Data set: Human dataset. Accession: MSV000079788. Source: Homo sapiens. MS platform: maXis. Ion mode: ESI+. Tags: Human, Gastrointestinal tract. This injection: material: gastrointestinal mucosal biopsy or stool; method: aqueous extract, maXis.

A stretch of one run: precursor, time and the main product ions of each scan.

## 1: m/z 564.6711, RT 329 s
102.067 58
111.072 8
117.091 10
120.081 5
124.080 36
133.085 100
134.089 10
144.076 9
146.093 17
152.060 4
155.098 14
159.099 6
166.090 8
168.106 5
174.072 5
175.094 6
177.111 43
178.114 6
188.102 5
189.037 4
205.097 4
221.137 9

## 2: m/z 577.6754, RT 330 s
102.068 27
124.082 29
129.101 12
133.086 100
134.087 22
144.076 51
146.093 24
155.097 20
161.064 10
166.089 59
174.071 11
175.095 13
177.112 70
178.115 11
188.104 23
210.114 13
218.100 10
221.138 29
243.116 12
393.210 11
479.246 11
569.311 10

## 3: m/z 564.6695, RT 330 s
102.067 38
110.068 7
111.072 17
117.091 8
120.080 7
124.080 30
129.101 7
132.101 7
133.084 100
134.087 7
136.075 10
144.078 7
146.091 19
155.095 17
166.090 12
168.103 12
175.091 9
177.110 45
178.116 9
300.107 7
331.173 8
375.193 11

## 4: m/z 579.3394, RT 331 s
102.066 25
110.072 4
117.089 5
124.079 25
129.100 7
131.066 5
133.084 100
134.086 8
144.075 27
146.092 16
155.097 11
166.089 10
168.102 3
174.072 7
177.110 42
178.113 6
179.128 4
188.102 7
199.088 4
199.124 6
221.136 8
226.117 4

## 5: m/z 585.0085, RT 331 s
89.062 6
102.067 23
117.091 8
124.079 28
131.067 10
133.084 100
144.075 33
146.092 26
155.097 19
166.088 26
177.110 58
178.113 8
188.102 13
210.116 9
218.092 11
221.138 31
287.138 8
349.180 8
393.204 12
437.230 9
525.280 15
570.316 7

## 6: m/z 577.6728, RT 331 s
102.066 33
110.070 8
111.073 6
113.058 6
117.089 6
124.080 34
129.101 7
133.084 100
134.088 8
144.074 16
146.092 19
155.097 17
166.090 9
168.103 6
175.094 9
177.110 43
178.111 6
188.103 5
199.121 7
210.116 7
221.136 10
254.141 5

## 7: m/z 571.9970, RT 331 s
102.067 36
117.089 12
120.080 11
123.070 11
131.067 12
133.084 100
136.074 12
144.078 22
146.093 24
155.098 13
166.087 14
177.111 59
213.086 11
221.135 23
254.135 16
265.164 11
287.147 10
299.136 16
427.185 10
437.230 11
459.220 10
570.299 13

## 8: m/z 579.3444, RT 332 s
102.067 72
113.057 8
117.089 17
120.076 7
124.079 51
129.099 13
130.048 7
133.085 100
134.090 10
144.077 13
146.092 12
147.040 7
155.097 28
175.094 8
177.109 27
201.119 7
210.120 8
219.081 7
226.153 9
232.127 10
331.176 9
431.161 8

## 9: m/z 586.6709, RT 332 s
102.066 36
110.070 13
113.057 16
117.088 16
122.061 13
124.079 20
129.101 25
133.085 100
144.076 45
146.092 18
155.097 13
166.088 16
175.094 17
177.109 52
178.114 14
190.118 17
210.117 13
221.135 14
222.140 15
393.209 23
438.243 14
558.019 20

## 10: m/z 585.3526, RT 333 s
102.066 36
120.077 12
124.080 21
131.069 35
133.061 16
133.084 100
134.085 20
144.074 49
146.092 17
160.093 12
166.087 27
177.111 29
188.100 22
221.137 15
225.117 12
251.075 15
355.184 13
393.206 19
476.005 12
553.604 12
558.006 15
569.309 13

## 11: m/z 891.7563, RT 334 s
101.070 53
120.079 52
129.065 72
129.101 38
136.076 45
175.118 45
230.075 50
243.108 65
244.092 40
247.099 39
358.134 80
486.192 38
603.332 62
603.836 41
660.847 35
760.881 39
834.424 36
834.922 35
877.936 100
878.436 94
878.939 40
891.752 45

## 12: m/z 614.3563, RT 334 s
102.066 34
120.081 10
124.080 23
129.101 11
131.071 10
133.085 100
134.087 9
135.098 8
144.077 47
146.092 31
155.098 16
166.090 36
168.106 11
175.093 14
177.112 93
188.102 10
196.082 8
221.139 30
232.129 13
283.171 9
287.142 11
437.224 9

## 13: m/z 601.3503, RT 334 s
102.068 35
110.070 27
120.080 29
124.079 15
129.100 26
133.086 100
134.092 16
136.074 15
144.076 81
146.094 44
166.092 15
168.110 21
177.111 62
187.102 18
189.104 20
221.138 20
243.120 19
254.145 21
265.164 26
331.167 20
459.107 23
599.324 16

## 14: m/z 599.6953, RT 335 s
102.068 40
104.054 15
110.072 16
124.080 30
129.101 35
133.085 100
144.078 36
146.092 33
159.092 21
166.088 35
175.102 14
177.111 74
185.162 16
199.183 23
201.123 15
213.087 14
215.129 22
221.138 34
243.119 17
349.189 22
393.205 23
437.233 18

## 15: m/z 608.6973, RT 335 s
102.067 42
111.072 9
117.090 11
120.082 10
124.081 26
129.102 20
131.071 8
133.085 100
134.088 18
136.075 12
144.077 15
146.094 21
155.098 16
166.090 15
175.093 8
177.112 35
178.117 9
183.112 9
201.122 12
217.088 8
226.152 11
279.139 8

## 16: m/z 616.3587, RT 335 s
102.067 41
124.080 12
129.102 31
131.069 12
133.085 100
144.077 38
146.094 31
147.036 13
155.100 17
166.088 29
177.111 67
188.099 15
200.142 12
213.033 12
215.138 12
221.138 31
240.137 12
349.186 12
525.284 16
613.337 16
613.999 16
614.338 12

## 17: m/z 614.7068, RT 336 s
102.067 27
110.072 13
111.071 13
120.080 29
124.081 24
133.085 100
144.077 17
146.091 26
155.096 21
166.088 25
168.103 12
175.119 11
177.112 74
188.100 15
195.111 11
201.118 17
221.138 19
226.157 13
287.141 11
331.171 11
393.207 31
569.310 11

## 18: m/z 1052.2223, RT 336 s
102.054 30
120.079 100
129.100 96
136.076 59
169.131 24
175.113 35
187.104 29
191.117 24
199.068 29
201.123 21
215.137 21
217.114 21
245.123 21
263.096 22
276.168 22
312.151 33
405.224 25
407.227 22
577.276 44
641.847 22
891.441 23
1052.217 57

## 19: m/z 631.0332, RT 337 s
102.066 55
111.072 20
120.078 33
124.081 61
129.100 42
133.085 100
136.073 39
144.076 53
147.112 21
155.080 19
166.088 32
175.092 19
177.111 78
187.105 25
188.104 29
199.110 21
210.114 32
215.133 20
328.112 21
349.176 19
393.203 26
441.181 19

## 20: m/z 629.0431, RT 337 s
102.065 18
110.068 25
120.081 23
124.080 30
129.102 55
133.085 100
144.076 66
146.093 21
155.098 30
166.090 29
168.103 23
175.094 17
177.112 60
189.092 19
210.113 19
221.135 19
231.109 18
250.118 16
259.092 23
337.157 31
525.281 18
569.314 27

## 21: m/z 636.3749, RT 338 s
102.067 50
110.072 23
124.079 47
129.100 34
133.085 100
135.094 17
136.073 27
144.075 64
146.091 49
147.115 25
152.055 17
155.095 21
166.091 19
171.073 17
177.111 94
188.100 17
189.084 19
215.133 28
221.137 46
232.126 38
437.233 18
625.331 17

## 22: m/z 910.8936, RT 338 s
102.051 10
129.098 13
172.054 47
241.073 11
250.115 15
259.084 50
301.092 61
430.131 100
431.134 27
438.168 11
525.198 10
543.211 63
544.213 15
582.220 15
614.246 63
615.250 18
685.280 42
686.284 15
696.257 10
798.363 17
811.281 16
812.282 10

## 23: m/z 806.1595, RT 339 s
102.054 22
110.068 37
120.076 55
129.061 21
129.098 97
136.071 100
159.083 49
171.106 27
173.123 19
183.107 38
183.143 62
185.086 23
199.099 21
201.116 45
211.138 66
212.097 56
234.135 20
256.137 18
359.152 18
449.233 32
686.318 28
781.381 20

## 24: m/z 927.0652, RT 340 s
102.053 22
129.096 23
136.069 28
172.055 52
183.143 15
185.123 27
229.111 15
241.076 17
256.159 22
259.085 44
272.162 19
301.094 63
343.199 14
344.198 14
402.140 15
430.132 100
431.133 39
543.210 45
614.245 45
615.250 19
685.278 38
686.285 17

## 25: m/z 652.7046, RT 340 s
102.063 30
110.065 29
120.077 39
124.076 79
127.084 27
129.098 100
133.081 77
134.082 36
136.072 54
155.093 27
166.086 28
175.108 40
177.107 74
199.106 33
200.133 33
215.133 53
221.130 30
280.155 26
442.262 73
567.268 28
628.320 46
629.325 26

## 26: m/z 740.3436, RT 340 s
102.052 48
110.068 33
120.077 54
129.061 38
129.098 48
136.071 100
147.108 35
159.087 29
181.092 25
186.121 31
187.064 41
193.090 26
199.103 38
207.111 24
221.083 28
230.107 24
230.141 33
248.152 52
258.100 78
265.109 30
421.157 31
446.245 65

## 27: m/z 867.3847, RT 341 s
102.052 34
110.067 37
120.076 75
129.098 63
136.070 56
145.055 34
155.077 46
159.086 100
169.090 34
173.122 36
183.140 39
185.087 43
201.117 37
213.079 30
217.073 75
219.077 32
229.086 36
242.102 46
245.070 39
273.121 37
319.129 59
362.174 32

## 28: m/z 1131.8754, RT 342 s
129.101 39
155.081 40
226.154 29
242.112 100
254.147 40
313.183 30
341.178 73
357.173 30
398.239 57
470.220 54
526.296 29
541.257 71
567.799 28
568.291 92
568.787 58
569.291 32
612.290 49
684.339 33
812.376 36
882.431 93
883.432 50
911.438 29

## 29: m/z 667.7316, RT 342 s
110.071 30
120.078 32
129.102 43
133.084 59
136.077 23
141.100 25
155.096 15
159.088 17
169.094 18
169.133 17
201.087 19
213.086 19
218.112 19
226.118 16
233.161 15
242.185 15
243.133 21
244.162 23
287.144 17
328.112 16
622.025 100
623.032 24

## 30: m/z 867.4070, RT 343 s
104.051 45
110.071 48
120.080 80
129.101 100
136.073 53
155.081 76
157.132 43
159.089 58
169.130 44
173.128 51
183.146 45
185.090 56
186.124 38
199.106 41
201.124 51
211.140 40
215.140 44
217.137 56
228.132 46
242.115 45
554.288 49
844.434 40

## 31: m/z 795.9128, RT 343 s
120.080 100
129.102 67
136.075 24
147.077 29
157.061 30
173.126 43
175.071 33
187.070 24
201.122 33
215.138 28
217.084 22
235.106 52
243.137 32
256.128 85
332.121 35
350.133 26
390.210 21
483.764 29
590.819 32
591.313 24
597.324 23
790.409 24

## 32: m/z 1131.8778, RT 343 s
120.081 36
129.101 34
185.090 27
197.126 30
200.139 27
242.112 52
243.117 27
244.164 36
341.182 56
398.236 76
441.713 28
470.226 33
526.307 32
541.257 55
568.287 100
568.793 64
603.808 29
612.294 71
613.299 36
683.327 38
882.431 75
883.427 48

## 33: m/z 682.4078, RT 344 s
102.071 46
110.072 35
120.079 44
129.102 100
130.085 36
133.087 47
136.073 47
144.073 27
146.095 48
159.091 39
164.115 31
199.109 28
210.115 23
213.086 23
226.082 24
234.121 30
258.144 26
280.146 24
283.144 29
311.198 24
391.206 25
656.312 26

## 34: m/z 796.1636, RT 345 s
101.073 24
120.080 47
129.103 100
136.076 56
147.078 24
155.082 29
157.131 24
159.088 27
173.130 33
175.070 40
197.127 26
216.097 24
228.134 21
235.105 40
244.094 26
256.129 53
258.106 25
300.155 31
474.766 25
483.772 37
590.818 34
727.887 23

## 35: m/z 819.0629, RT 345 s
102.055 18
110.070 22
120.079 42
129.102 43
136.075 51
159.091 43
171.114 34
173.126 21
185.091 16
199.107 55
209.101 15
240.128 16
258.111 16
282.143 19
300.156 25
301.155 16
318.164 100
319.168 17
337.194 25
365.189 23
436.230 33
622.291 22

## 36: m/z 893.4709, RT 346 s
120.081 21
129.102 16
136.075 21
155.082 9
199.143 8
199.180 32
217.079 14
227.175 100
228.178 12
240.134 11
312.226 10
326.242 71
327.247 9
345.215 9
376.219 21
397.315 13
425.310 23
475.293 8
489.304 15
490.305 8
588.377 20
599.292 12

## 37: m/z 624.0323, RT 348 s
393.970 3
475.993 3
477.988 5
540.005 11
558.016 4
622.030 100

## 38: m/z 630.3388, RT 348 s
110.071 100
120.081 27
129.103 55
130.063 24
130.086 24
147.112 40
175.123 20
185.165 66
201.116 24
213.158 26
218.149 34
229.100 36
230.113 22
249.106 22
263.105 23
267.106 26
285.134 27
342.182 21
380.207 22
404.225 19
456.245 22
529.203 48

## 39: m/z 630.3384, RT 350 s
110.071 42
120.080 40
129.102 23
147.112 36
153.102 18
185.164 100
186.167 20
201.106 25
201.121 24
213.159 26
218.149 32
229.100 25
235.109 22
267.109 22
285.133 17
325.184 24
342.183 26
414.176 24
418.264 20
529.207 43
546.321 32
614.289 18

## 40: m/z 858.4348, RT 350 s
110.070 70
120.080 80
126.056 30
129.065 36
129.102 100
130.064 27
136.074 75
155.082 29
157.096 28
159.091 38
173.127 34
181.098 38
185.166 67
187.140 27
195.113 34
197.129 27
213.158 33
227.105 28
240.131 41
255.143 28
372.194 30
500.293 26

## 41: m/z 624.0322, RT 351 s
393.970 4
475.993 3
477.988 6
540.005 13
558.015 4
622.029 100

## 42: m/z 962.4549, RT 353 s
101.069 7
120.079 12
129.101 23
136.075 11
155.081 10
185.092 20
201.122 11
226.155 11
227.102 10
242.113 40
254.150 8
277.114 7
313.187 8
341.182 21
357.174 9
374.167 100
375.169 14
470.223 11
541.259 10
612.290 8
627.304 24
628.310 7

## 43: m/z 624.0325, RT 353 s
393.969 3
477.988 4
540.005 11
558.015 3
622.029 100

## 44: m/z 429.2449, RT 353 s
106.071 9
133.070 8
136.936 10
140.997 12
159.074 8
164.926 10
190.052 8
223.110 8
226.118 10
228.054 9
243.058 8
255.933 9
287.123 9
333.976 10
343.208 32
344.206 9
345.225 8
368.873 10
372.190 9
406.205 10
420.083 10
429.245 100

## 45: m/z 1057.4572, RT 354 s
120.080 100
129.102 88
136.077 45
141.102 23
143.116 25
147.113 24
171.111 23
173.130 37
183.150 25
186.120 32
187.146 42
201.123 22
214.116 34
240.129 27
260.107 28
267.148 22
280.164 26
284.123 24
295.142 36
394.208 25
975.967 24
1054.543 23

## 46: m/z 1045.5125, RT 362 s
120.081 31
126.052 23
129.066 22
129.101 100
133.061 23
136.075 56
159.089 58
186.079 21
212.138 24
226.157 28
231.111 21
240.142 22
243.131 24
245.081 35
246.105 39
318.166 47
328.199 23
338.138 24
357.143 63
492.713 23
540.270 22
586.242 26

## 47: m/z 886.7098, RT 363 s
110.071 22
120.081 30
129.102 49
136.074 37
159.090 25
171.151 19
199.145 17
199.179 59
200.183 12
213.088 27
226.156 18
227.175 100
228.178 21
284.127 17
326.243 50
327.245 17
425.313 16
471.327 25
489.300 15
578.315 20
749.843 15
773.426 19

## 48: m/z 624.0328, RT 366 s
477.989 4
540.005 12
558.016 4
622.030 100

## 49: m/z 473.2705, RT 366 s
123.112 4
129.101 5
143.120 5
157.127 4
183.064 4
185.008 4
191.089 5
204.131 4
223.107 4
235.031 4
247.973 4
253.114 4
277.008 4
290.975 4
325.194 5
387.230 11
396.754 4
397.253 4
408.415 4
415.267 11
416.270 6
473.270 100

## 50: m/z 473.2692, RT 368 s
127.085 6
139.030 6
140.990 6
156.117 6
162.031 6
192.072 6
212.033 6
238.957 6
244.172 6
247.047 6
254.080 5
258.065 6
267.178 6
299.765 5
321.988 5
359.176 5
370.187 6
387.715 7
388.345 5
394.007 5
415.266 11
473.273 100

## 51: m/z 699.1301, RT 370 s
101.069 23
110.071 44
120.081 39
127.084 31
129.102 100
136.074 71
137.077 32
155.082 49
159.090 27
171.076 25
173.091 28
173.129 32
199.106 32
201.118 36
223.153 26
231.116 30
239.108 34
240.137 64
244.129 29
280.140 63
326.162 34
580.282 24

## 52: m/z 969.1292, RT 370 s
104.051 26
120.080 65
126.054 30
129.102 85
130.063 22
136.077 100
148.077 25
159.093 43
168.066 22
185.161 26
186.084 27
201.082 22
224.101 23
226.117 34
229.118 26
245.076 23
331.174 24
341.151 25
504.788 24
569.286 22
575.262 22
758.345 30

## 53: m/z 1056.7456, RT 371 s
104.052 12
120.080 11
129.102 100
136.075 34
147.113 12
167.116 10
189.087 11
218.149 18
219.148 9
244.126 9
260.141 24
293.109 11
319.197 20
375.169 19
407.156 9
450.239 15
581.279 23
591.247 9
702.076 17
709.331 27
730.601 10
808.400 12

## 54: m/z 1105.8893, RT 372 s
129.102 19
136.077 15
199.143 18
199.179 29
227.174 100
228.177 12
244.164 24
281.216 11
284.125 15
326.242 76
327.246 18
397.319 22
415.234 12
425.312 44
426.314 13
475.293 14
489.304 23
546.269 12
560.379 13
588.372 27
589.375 13
928.450 28

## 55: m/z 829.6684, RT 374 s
120.081 44
129.101 40
136.075 47
159.092 27
185.092 17
199.142 23
199.180 72
201.125 16
213.088 35
213.159 24
227.175 100
228.179 20
244.165 31
284.125 31
326.243 46
376.220 16
415.226 23
425.309 30
464.729 45
465.233 35
546.269 27
716.372 18

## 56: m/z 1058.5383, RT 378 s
102.054 17
120.082 54
129.066 20
129.101 100
136.075 51
143.116 17
175.091 19
187.106 20
189.086 24
201.105 33
213.089 18
214.153 22
215.138 23
250.119 21
259.091 21
341.147 22
342.163 17
377.188 19
411.185 18
429.199 20
1015.516 18
1016.013 24

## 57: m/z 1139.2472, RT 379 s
120.079 40
129.102 64
138.054 17
159.096 23
199.179 45
213.162 18
227.176 100
281.222 19
312.228 17
325.184 24
326.242 59
339.200 18
343.230 33
376.224 19
397.318 24
425.313 22
475.289 19
489.303 22
514.255 21
588.371 18
645.338 17
1027.515 21

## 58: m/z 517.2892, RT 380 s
159.055 5
187.998 5
215.075 5
248.917 5
264.986 5
287.099 5
298.136 5
308.273 5
311.121 5
332.205 5
364.119 5
367.397 5
369.215 6
397.185 7
408.849 5
441.273 6
447.183 6
459.286 11
460.287 9
477.990 7
485.744 5
517.290 100

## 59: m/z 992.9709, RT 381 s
120.079 50
129.100 100
130.061 12
136.074 25
159.089 21
183.111 10
185.051 10
187.105 28
215.099 16
215.135 12
217.130 15
226.112 10
228.169 12
231.166 10
233.162 15
244.092 20
261.155 13
285.150 10
356.223 14
357.220 10
730.883 12
814.781 11

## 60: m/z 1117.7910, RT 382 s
101.067 22
120.079 72
121.086 22
129.100 100
136.073 22
155.078 22
159.087 34
201.121 34
213.087 28
215.134 32
216.094 31
217.078 44
217.129 21
226.112 28
227.107 23
237.129 21
243.127 24
245.074 36
341.142 26
354.207 22
356.208 31
357.172 25
